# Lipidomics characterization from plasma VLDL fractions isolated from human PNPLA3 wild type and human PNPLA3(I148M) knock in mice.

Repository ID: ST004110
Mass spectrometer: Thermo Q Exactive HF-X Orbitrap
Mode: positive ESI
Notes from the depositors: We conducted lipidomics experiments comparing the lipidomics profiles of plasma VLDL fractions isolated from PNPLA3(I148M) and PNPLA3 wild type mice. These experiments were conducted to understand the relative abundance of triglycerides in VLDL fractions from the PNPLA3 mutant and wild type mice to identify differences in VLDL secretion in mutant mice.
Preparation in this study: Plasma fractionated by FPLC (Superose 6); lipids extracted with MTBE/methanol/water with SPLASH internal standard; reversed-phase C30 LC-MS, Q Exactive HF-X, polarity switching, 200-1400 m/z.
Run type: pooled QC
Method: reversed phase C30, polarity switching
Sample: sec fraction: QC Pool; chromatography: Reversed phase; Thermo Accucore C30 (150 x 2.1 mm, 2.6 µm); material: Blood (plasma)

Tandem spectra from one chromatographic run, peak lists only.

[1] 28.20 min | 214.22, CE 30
mz,intensity
62.89,79
65.42,90
68.10,86
68.12,100
70.95,79
74.06,79
80.80,87
97.29,84
110.35,84
115.26,82

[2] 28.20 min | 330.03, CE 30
mz,intensity
65.44,29
67.97,30
80.50,28
102.01,29
151.04,31
170.47,29
222.47,100
289.37,30
301.49,51
308.54,29

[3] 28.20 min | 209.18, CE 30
mz,intensity
51.81,89
56.15,95
58.77,88
63.42,100
68.72,100
76.23,97
106.74,97
121.29,90
158.81,88
166.03,92

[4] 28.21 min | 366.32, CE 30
mz,intensity
63.07,19
68.39,19
85.81,21
101.93,19
220.78,100
220.79,55
230.05,19
278.49,20
301.48,29
301.50,26

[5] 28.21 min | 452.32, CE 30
mz,intensity
66.24,25
151.30,24
159.55,26
180.86,24
200.32,27
221.56,100
221.58,25
222.39,24
301.49,36
331.94,25

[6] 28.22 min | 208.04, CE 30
mz,intensity
62.92,87
62.99,84
63.00,100
63.01,85
68.23,76
79.75,77
102.10,97
127.07,94
141.19,76
147.22,79

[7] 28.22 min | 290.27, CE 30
mz,intensity
65.49,28
71.02,26
71.06,33
88.42,27
107.66,29
113.31,24
115.26,33
124.40,28
178.74,27
221.93,100

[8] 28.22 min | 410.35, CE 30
mz,intensity
63.48,41
68.83,41
84.78,48
104.44,39
114.24,39
221.91,100
221.93,75
225.11,70
252.76,44
295.26,43

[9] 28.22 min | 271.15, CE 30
mz,intensity
68.50,22
78.24,24
85.20,20
91.07,25
117.46,20
138.52,21
169.57,24
221.35,40
221.36,100
221.37,36

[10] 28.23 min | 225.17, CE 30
mz,intensity
60.76,65
62.84,100
65.40,66
65.44,62
70.94,65
73.99,68
77.27,61
84.42,63
105.32,69
202.17,66

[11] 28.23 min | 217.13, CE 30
mz,intensity
60.96,73
61.04,86
63.46,100
65.95,73
68.78,82
77.53,70
107.05,73
109.84,74
123.73,85
145.80,71

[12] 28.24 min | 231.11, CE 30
mz,intensity
58.69,64
59.89,51
65.31,56
92.71,52
97.28,51
174.33,51
186.37,50
198.34,58
225.33,74
225.34,100

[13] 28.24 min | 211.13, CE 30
mz,intensity
52.90,78
62.74,71
64.74,68
68.00,100
70.83,97
73.91,76
77.20,72
87.91,75
89.23,70
159.58,86

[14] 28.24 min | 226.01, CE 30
mz,intensity
65.92,96
67.30,91
70.19,96
71.37,96
72.21,91
119.39,100
127.42,90
134.47,85
153.21,89
205.44,94

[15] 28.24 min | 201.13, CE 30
mz,intensity
51.07,88
56.76,92
59.08,86
61.11,100
63.55,99
69.26,89
77.89,96
89.97,86
138.97,90
188.02,88

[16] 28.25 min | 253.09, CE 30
mz,intensity
52.24,43
61.53,53
62.89,48
62.92,50
62.97,50
78.25,43
132.58,52
144.63,48
223.23,94
223.24,100

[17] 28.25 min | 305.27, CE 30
mz,intensity
58.47,38
68.01,37
68.14,32
77.21,35
85.01,32
92.54,32
113.29,39
216.89,33
224.54,100
282.54,33

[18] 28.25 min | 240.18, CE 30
mz,intensity
68.15,31
70.93,30
77.41,30
119.54,34
157.61,35
184.25,27
195.85,29
217.43,30
221.09,94
221.10,100

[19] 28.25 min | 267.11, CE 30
mz,intensity
52.86,59
53.54,51
73.91,60
109.93,59
124.23,62
145.46,58
225.56,100
227.58,61
235.24,63

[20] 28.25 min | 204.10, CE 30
mz,intensity
50.59,75
53.50,80
54.40,83
62.75,81
62.84,80
66.46,77
109.08,100
143.29,91
144.09,80
149.42,84

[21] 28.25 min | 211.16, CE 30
mz,intensity
61.40,78
71.04,79
82.41,82
83.43,78
95.37,79
102.31,93
116.86,77
133.66,82
195.77,100
207.76,84

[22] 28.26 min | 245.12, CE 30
mz,intensity
53.53,20
57.30,22
65.38,23
65.41,21
65.41,23
65.43,24
67.37,20
68.11,26
199.07,21
222.59,100

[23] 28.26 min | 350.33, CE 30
mz,intensity
68.07,20
73.99,21
77.27,20
84.45,20
107.50,21
129.53,20
133.49,18
222.09,100
227.37,18
311.82,21

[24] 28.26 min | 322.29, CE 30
mz,intensity
62.82,68
65.42,74
68.06,87
68.13,69
77.27,77
88.37,74
115.19,70
225.63,92
225.64,100
301.49,79

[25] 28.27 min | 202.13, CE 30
mz,intensity
55.95,76
63.43,100
63.44,83
70.73,75
81.74,80
81.74,77
85.39,74
93.41,80
94.95,83
118.20,77

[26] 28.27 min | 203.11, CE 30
mz,intensity
65.48,83
68.14,77
70.34,79
70.95,100
74.05,82
77.25,85
77.28,80
77.35,92
84.49,76
117.05,75

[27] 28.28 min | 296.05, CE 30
mz,intensity
62.82,17
62.85,16
65.40,16
65.45,16
143.22,17
147.73,18
150.23,20
200.87,16
221.17,100
224.74,18

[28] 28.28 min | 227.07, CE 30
mz,intensity
62.92,26
65.06,21
65.51,24
68.09,21
69.88,20
71.01,21
83.47,25
109.28,20
144.19,23
221.68,100

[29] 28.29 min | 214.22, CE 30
mz,intensity
55.02,75
60.83,75
61.60,82
76.67,75
79.39,72
84.49,100
95.27,77
97.31,90
102.24,88
203.28,72

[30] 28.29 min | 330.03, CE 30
mz,intensity
56.83,29
65.41,27
73.82,23
73.98,23
102.52,23
127.91,23
133.69,22
219.46,24
222.41,100
301.49,36

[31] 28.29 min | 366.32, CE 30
mz,intensity
63.48,36
68.74,44
68.77,39
74.59,47
74.71,49
106.61,35
130.71,43
222.39,100
225.11,47
301.48,40

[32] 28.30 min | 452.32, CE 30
mz,intensity
53.71,52
54.03,54
65.41,63
129.58,56
179.90,53
221.55,72
221.57,88
225.40,97
225.41,100
301.48,63

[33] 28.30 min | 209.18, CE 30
mz,intensity
50.75,77
58.58,84
58.65,84
60.94,87
63.28,100
65.86,91
71.41,91
76.29,80
77.78,88
124.70,76

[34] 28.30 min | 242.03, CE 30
mz,intensity
217.28,68
224.49,84
225.12,100

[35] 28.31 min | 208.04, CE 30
mz,intensity
62.97,92
65.51,97
65.53,89
68.23,97
69.75,88
89.43,86
91.07,99
124.62,100
173.96,85
194.43,90

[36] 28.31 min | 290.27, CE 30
mz,intensity
58.01,17
58.14,20
62.94,21
65.48,23
68.17,18
68.22,20
77.29,19
127.41,18
135.57,20
221.93,100

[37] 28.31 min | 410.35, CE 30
mz,intensity
62.96,14
63.81,16
77.45,14
107.05,16
110.33,14
220.79,100
301.48,16
301.50,25
356.18,14
387.57,14

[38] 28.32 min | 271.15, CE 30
mz,intensity
58.09,17
60.36,16
62.83,18
62.87,15
68.06,17
68.41,15
98.34,18
114.11,16
201.84,16
221.80,100

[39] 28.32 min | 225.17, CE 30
mz,intensity
62.75,94
68.09,95
70.92,86
77.16,87
85.80,91
86.84,100
88.45,83
97.27,90
106.96,84
195.60,92

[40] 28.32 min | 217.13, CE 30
mz,intensity
61.71,87
62.93,100
68.11,93
68.11,90
71.04,95
74.08,87
77.24,92
80.81,88
186.07,92
195.63,99

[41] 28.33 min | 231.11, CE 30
mz,intensity
65.57,12
68.13,12
68.25,12
71.03,11
84.67,11
103.69,12
145.45,12
220.61,11
220.74,100
227.57,12

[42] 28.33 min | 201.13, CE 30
mz,intensity
50.74,92
60.41,82
62.91,78
65.43,100
65.44,78
65.45,84
68.18,79
77.97,85
88.67,78
148.56,78

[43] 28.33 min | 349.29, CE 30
mz,intensity
58.08,48
62.83,60
62.86,51
68.09,61
77.28,48
132.27,52
208.35,49
210.61,46
225.34,100
323.26,60

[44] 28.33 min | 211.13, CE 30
mz,intensity
57.27,83
58.73,82
63.46,86
68.74,100
115.26,81
120.44,81
122.84,83
130.71,89
131.50,91
139.61,83

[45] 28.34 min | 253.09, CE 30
mz,intensity
60.53,22
65.60,27
93.34,27
100.10,25
104.71,26
120.40,27
122.26,22
137.81,23
221.09,93
221.11,100

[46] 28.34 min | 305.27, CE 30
mz,intensity
71.60,44
71.61,48
102.10,52
109.40,48
157.97,53
170.34,50
223.23,100
225.12,55
295.15,47
301.49,68

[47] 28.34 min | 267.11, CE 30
mz,intensity
62.60,59
67.79,50
67.80,51
70.62,53
88.05,56
88.84,49
97.89,49
194.35,57
225.56,100
225.57,74

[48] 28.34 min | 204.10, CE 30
mz,intensity
62.44,100
70.59,100
89.38,90
100.47,75
143.35,69
188.26,88

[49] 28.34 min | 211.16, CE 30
mz,intensity
62.65,80
62.92,77
63.11,80
68.40,100
77.65,79
79.17,79
135.82,78
150.81,80
178.63,81
196.13,78

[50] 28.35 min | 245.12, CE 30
mz,intensity
65.24,52
68.01,53
77.05,50
77.13,61
103.76,54
131.14,51
134.30,50
167.80,54
222.59,92
222.60,100

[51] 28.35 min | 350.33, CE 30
mz,intensity
65.43,12
73.99,12
74.08,13
142.75,13
142.94,14
220.90,100
239.19,12
259.26,12
301.48,16
301.49,19

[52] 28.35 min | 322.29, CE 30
mz,intensity
62.86,27
62.95,29
68.09,27
68.20,27
70.96,27
74.10,27
166.88,28
195.46,28
222.10,100
301.48,43

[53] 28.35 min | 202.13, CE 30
mz,intensity
54.29,79
57.95,75
58.03,81
60.52,83
68.58,85
68.61,100
90.40,94
93.60,92
142.19,89

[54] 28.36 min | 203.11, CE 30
mz,intensity
65.46,87
68.16,91
70.21,94
70.90,91
70.94,90
128.50,100
163.21,87
173.93,87
191.33,94
203.23,88

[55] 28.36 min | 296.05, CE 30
mz,intensity
60.35,16
76.99,16
77.25,16
77.36,16
80.67,18
97.13,16
156.38,16
181.78,17
183.55,16
221.18,100

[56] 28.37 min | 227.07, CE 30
mz,intensity
56.74,31
65.36,58
65.36,32
65.38,37
68.05,35
70.92,35
91.62,34
158.68,30
195.00,33
224.69,100

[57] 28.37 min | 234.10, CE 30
mz,intensity
58.41,85
58.80,84
63.32,81
66.04,72
78.22,74
81.74,100
97.22,73
98.58,77
126.40,75
224.68,98

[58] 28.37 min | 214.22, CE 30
mz,intensity
58.25,90
65.39,95
67.96,85
74.00,87
74.03,87
75.39,91
78.04,98
124.37,100
150.11,96
179.38,96

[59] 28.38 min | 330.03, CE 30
mz,intensity
64.10,38
65.40,41
94.59,36
102.10,42
147.10,37
173.90,38
222.41,100
222.42,71
299.67,41
307.79,39

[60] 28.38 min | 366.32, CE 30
mz,intensity
51.89,26
65.34,23
65.36,32
102.14,24
174.60,24
187.42,24
222.47,100
301.49,40
305.00,23
322.90,25

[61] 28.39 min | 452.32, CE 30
mz,intensity
58.19,50
68.05,50
70.95,49
185.96,41
213.96,43
225.40,100
258.13,44
301.69,41
404.11,42
410.54,48

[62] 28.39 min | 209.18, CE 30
mz,intensity
57.61,73
62.88,72
66.03,72
68.12,100
70.99,79
72.47,79
89.05,72
119.36,72
133.91,86
198.84,81

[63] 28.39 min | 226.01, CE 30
mz,intensity
68.71,93
68.76,88
73.77,91
73.77,86
98.16,86
98.56,86
120.32,100
122.96,90
163.53,89
165.59,85

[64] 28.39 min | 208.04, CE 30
mz,intensity
58.65,74
62.77,100
65.31,72
74.61,85
88.32,81
106.98,79
133.32,82
140.35,77
153.88,79
182.16,77

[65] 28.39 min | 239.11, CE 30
mz,intensity
54.61,46
62.69,49
62.69,53
80.55,48
97.04,43
127.94,42
166.67,45
224.53,100
224.55,70
225.50,44

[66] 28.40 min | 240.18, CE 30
mz,intensity
56.48,78
56.86,80
63.39,83
65.88,73
66.50,74
129.59,88
219.23,76
224.53,100
225.10,82
229.04,75

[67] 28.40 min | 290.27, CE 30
mz,intensity
53.36,16
57.20,15
65.55,15
70.82,18
71.11,15
102.10,15
117.23,15
204.31,15
221.36,100
275.54,15

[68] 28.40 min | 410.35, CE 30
mz,intensity
62.73,64
62.79,50
67.96,71
67.98,52
73.98,51
80.07,54
97.18,50
132.79,53
224.84,100
342.42,48

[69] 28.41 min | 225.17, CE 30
mz,intensity
58.17,100
60.42,84
62.83,86
65.41,97
73.97,88
74.57,93
99.58,90
100.72,92
157.29,83
174.60,100

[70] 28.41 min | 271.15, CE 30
mz,intensity
60.21,27
60.33,29
63.01,31
68.23,29
77.36,30
122.29,30
220.78,100
220.79,93
237.79,28
239.99,32

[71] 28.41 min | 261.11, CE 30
mz,intensity
68.05,76
70.93,56
77.21,62
98.08,58
128.01,51
150.36,56
205.94,57
216.25,66
225.15,55
225.17,100

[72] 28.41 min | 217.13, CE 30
mz,intensity
60.39,100
61.06,84
63.45,79
68.59,97
71.58,96
103.03,98
105.05,98
114.90,92
131.64,81
143.41,83

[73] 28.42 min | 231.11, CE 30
mz,intensity
58.22,45
62.81,43
65.26,41
70.91,50
91.91,44
102.10,45
131.94,44
151.14,42
177.39,48
225.67,100

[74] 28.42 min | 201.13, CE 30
mz,intensity
50.41,87
62.82,95
68.31,100
74.07,97
77.44,98
83.25,89
86.57,86
98.89,93
105.44,92
174.40,93

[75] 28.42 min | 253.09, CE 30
mz,intensity
60.08,24
62.35,23
64.88,20
71.42,21
73.42,20
80.97,20
101.48,23
145.96,21
221.10,100
234.65,21

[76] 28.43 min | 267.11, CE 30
mz,intensity
67.82,46
80.91,49
81.74,58
82.21,49
119.07,51
128.60,49
151.44,48
188.47,47
225.57,100
253.76,46

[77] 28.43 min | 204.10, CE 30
mz,intensity
65.01,77
65.10,81
65.20,80
67.80,91
76.89,95
110.97,81
135.74,100
151.50,85
191.21,91
199.62,91

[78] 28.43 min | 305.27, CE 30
mz,intensity
60.43,51
65.85,56
108.20,60
143.79,45
191.06,46
194.54,46
199.40,46
207.58,48
223.23,100
225.11,63

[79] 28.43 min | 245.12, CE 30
mz,intensity
53.10,25
62.90,31
66.31,24
66.72,24
80.54,24
102.10,25
151.93,24
207.74,24
222.58,24
222.59,100

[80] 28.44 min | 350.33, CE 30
mz,intensity
61.00,53
63.42,52
63.46,53
70.72,58
71.60,54
120.65,50
132.19,65
222.57,70
222.59,100
225.11,60

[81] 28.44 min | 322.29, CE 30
mz,intensity
69.14,44
80.84,45
129.56,42
131.79,45
189.98,54
193.77,44
206.82,44
225.34,100
225.35,83
268.07,43

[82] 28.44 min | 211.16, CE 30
mz,intensity
65.92,89
66.08,89
68.10,81
68.82,80
84.49,100
103.08,85
115.26,82
139.70,92
141.59,82
172.19,83

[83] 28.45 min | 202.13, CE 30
mz,intensity
56.26,83
58.02,81
62.35,80
62.80,100
68.43,95
73.95,84
94.23,90
94.25,85
101.79,91
112.68,82

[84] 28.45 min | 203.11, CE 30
mz,intensity
71.00,94
71.90,97
77.20,83
88.33,93
88.78,100
114.22,83
134.07,84
147.96,94
156.96,88
176.95,87

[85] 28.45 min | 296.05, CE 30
mz,intensity
61.10,55
63.00,48
63.54,46
72.68,47
81.37,50
129.12,51
140.49,47
223.38,100
227.47,46
235.97,47

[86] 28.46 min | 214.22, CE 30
mz,intensity
58.87,87
63.27,82
68.10,86
71.03,96
73.98,87
74.08,89
89.77,85
119.38,100
169.26,88
181.78,99

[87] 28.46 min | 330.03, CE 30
mz,intensity
60.87,74
63.48,75
170.70,77
194.61,76
203.48,77
222.85,89
222.86,100
225.11,91
225.12,96
318.35,75

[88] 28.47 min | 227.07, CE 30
mz,intensity
63.49,69
68.69,71
70.88,64
79.72,66
80.91,71
85.63,70
87.30,82
199.03,72
224.87,100
225.11,77

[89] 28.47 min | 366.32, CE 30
mz,intensity
65.41,21
68.18,20
68.25,22
70.99,23
74.01,21
74.04,22
103.07,22
115.26,21
221.57,100
301.49,41

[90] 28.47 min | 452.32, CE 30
mz,intensity
61.96,50
67.69,53
68.04,48
70.97,72
73.95,55
84.48,47
94.81,49
222.47,100
222.48,82
301.49,66

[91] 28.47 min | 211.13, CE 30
mz,intensity
51.21,83
56.32,93
57.67,87
65.94,84
77.75,100
79.96,82
81.04,83
135.16,84
147.72,88
149.38,94

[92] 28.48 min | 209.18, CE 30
mz,intensity
50.48,87
58.69,84
68.69,89
73.30,88
74.70,100
81.12,90
84.79,83
115.97,99
130.22,99
157.91,91

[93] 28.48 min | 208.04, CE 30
mz,intensity
61.79,86
64.73,83
68.23,100
68.28,88
71.16,87
77.41,97
81.73,100
92.94,86
105.40,87
182.26,86

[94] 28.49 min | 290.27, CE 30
mz,intensity
63.50,54
65.15,53
68.74,56
172.72,54
216.06,58
223.48,100
223.50,61
235.07,55
268.62,53
278.20,53

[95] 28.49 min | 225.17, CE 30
mz,intensity
60.49,84
65.39,90
68.17,94
71.01,97
71.04,96
91.07,96
102.10,100
140.51,93
150.57,87
159.82,91

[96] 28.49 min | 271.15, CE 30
mz,intensity
68.74,68
68.93,59
85.58,66
104.55,59
126.79,57
127.83,60
144.29,55
223.84,100
225.10,68
265.64,62

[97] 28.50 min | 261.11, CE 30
mz,intensity
51.12,27
63.00,20
71.03,19
99.48,18
126.52,20
139.69,18
143.14,19
220.78,100
220.79,54
247.69,20

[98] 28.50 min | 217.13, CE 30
mz,intensity
62.85,74
65.46,78
68.09,100
68.11,76
74.01,86
86.95,69
130.87,71
141.36,72
193.63,67
204.66,69

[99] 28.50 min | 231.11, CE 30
mz,intensity
65.30,33
65.43,33
65.44,33
68.12,33
68.12,35
78.17,31
89.74,30
90.66,36
204.35,33
224.85,100

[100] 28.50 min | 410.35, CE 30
mz,intensity
56.98,35
62.81,37
65.32,33
77.18,36
84.31,33
173.80,34
221.80,100
221.81,48
224.39,33
301.49,55

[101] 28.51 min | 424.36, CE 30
mz,intensity
93.45,38
98.15,44
102.10,36
158.54,39
162.23,55
221.79,100
221.81,83
225.11,37
257.32,36
301.49,45

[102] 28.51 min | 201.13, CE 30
mz,intensity
62.82,79
62.84,76
62.85,100
62.86,79
64.96,78
67.95,75
70.85,94
70.96,95
91.09,75
178.74,73

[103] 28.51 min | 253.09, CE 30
mz,intensity
51.42,22
57.19,21
62.93,24
62.99,32
65.40,23
97.27,24
139.40,23
203.85,22
220.73,73
220.75,100

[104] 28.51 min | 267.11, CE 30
mz,intensity
62.95,21
71.14,16
71.17,16
86.60,16
92.75,20
146.52,17
146.59,16
221.09,32
221.11,100
240.66,18

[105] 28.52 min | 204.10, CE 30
mz,intensity
63.42,100
71.60,80
77.96,94
94.53,83
98.21,79
98.70,83
103.07,76
111.63,84
177.43,84
189.04,89

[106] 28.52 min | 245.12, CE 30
mz,intensity
68.69,26
70.99,28
76.05,25
77.29,31
83.39,25
102.09,44
110.03,26
181.94,27
219.93,26
223.24,100

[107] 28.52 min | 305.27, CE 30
mz,intensity
68.81,55
78.08,52
151.56,50
151.69,54
158.69,61
176.42,50
223.23,100
225.11,52
250.52,55
266.47,51

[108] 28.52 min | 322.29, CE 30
mz,intensity
55.87,22
70.92,22
73.99,25
82.05,24
97.27,22
217.55,25
222.60,100
269.02,26
301.49,32
305.70,22

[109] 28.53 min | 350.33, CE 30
mz,intensity
60.52,58
65.46,51
68.04,60
70.92,59
80.73,58
126.13,52
139.43,54
181.28,55
224.55,100
230.44,53

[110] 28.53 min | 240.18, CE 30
mz,intensity
63.45,61
78.03,54
105.29,49
108.40,50
114.24,55
129.26,48
198.25,50
203.91,52
224.53,100
225.11,88

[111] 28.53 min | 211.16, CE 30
mz,intensity
52.53,68
57.04,69
62.83,69
62.88,87
65.43,100
68.12,66
77.30,88
77.33,68
118.21,76
202.97,81

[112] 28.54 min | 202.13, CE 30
mz,intensity
57.39,66
58.74,59
61.17,65
63.35,67
63.44,86
66.00,100
71.65,60
72.86,58
117.18,66
139.50,69

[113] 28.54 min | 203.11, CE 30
mz,intensity
54.42,81
54.63,79
56.19,80
62.92,79
65.55,93
68.24,100
76.37,77
84.24,85
84.61,93
137.02,75

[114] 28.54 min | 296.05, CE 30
mz,intensity
58.72,59
61.09,58
68.80,54
69.48,67
79.42,60
91.26,55
102.10,62
131.89,59
223.39,100
223.79,74

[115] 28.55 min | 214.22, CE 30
mz,intensity
65.44,93
65.51,100
66.16,69
84.55,73
88.48,82
89.21,88
96.11,71
138.20,76
163.24,71

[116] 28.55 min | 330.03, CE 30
mz,intensity
54.18,22
68.07,23
73.93,23
74.06,32
114.20,24
222.41,100
254.69,25
275.68,23
281.74,24
301.49,32

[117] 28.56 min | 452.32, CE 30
mz,intensity
62.88,28
63.67,23
68.10,28
68.12,23
92.79,25
102.38,22
103.56,22
222.40,100
261.07,22
301.48,27

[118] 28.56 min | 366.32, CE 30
mz,intensity
65.36,48
68.57,48
119.50,43
133.94,46
137.96,45
150.54,43
224.88,100
260.94,44
271.59,44
305.00,43
